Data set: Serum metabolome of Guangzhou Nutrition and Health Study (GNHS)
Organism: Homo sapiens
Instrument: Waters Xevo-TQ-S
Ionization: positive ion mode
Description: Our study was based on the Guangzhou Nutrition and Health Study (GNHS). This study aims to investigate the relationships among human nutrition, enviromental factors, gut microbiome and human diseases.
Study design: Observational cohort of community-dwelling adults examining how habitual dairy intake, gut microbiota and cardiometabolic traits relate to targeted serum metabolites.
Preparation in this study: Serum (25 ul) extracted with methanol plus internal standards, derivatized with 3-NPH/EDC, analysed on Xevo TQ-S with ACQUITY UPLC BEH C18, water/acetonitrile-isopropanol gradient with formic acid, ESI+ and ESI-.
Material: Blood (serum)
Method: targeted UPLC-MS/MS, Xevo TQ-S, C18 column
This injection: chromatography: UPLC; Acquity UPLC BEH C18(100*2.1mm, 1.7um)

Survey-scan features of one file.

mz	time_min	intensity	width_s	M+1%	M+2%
131.900	5.64	9.9e3	4	-	-
315.100	5.64	7.9e5	3	-	-
259.000	5.64	2.3e5	2	-	-
405.100	5.67	5.9e5	3	-	-
274.000	5.67	6.9e3	3	-	-
228.000	5.71	6.6e3	1	-	-
384.200	5.72	6.9e3	3	-	-
265.000	5.72	7.5e3	3	-	-
259.000	5.73	2.8e4	3	-	-
381.200	5.73	7.3e3	2	-	-
222.000	5.74	3.1e4	1	-	-
228.000	5.79	3.0e3	4	-	-
287.800	5.79	2.2e4	2	-	-
259.000	5.83	6.9e3	3	-	-
384.200	5.83	6.1e3	3	-	-
254.000	5.88	5.1e4	7	-	-
259.000	5.88	5.0e3	5	-	-
228.000	5.90	4.3e3	4	-	-
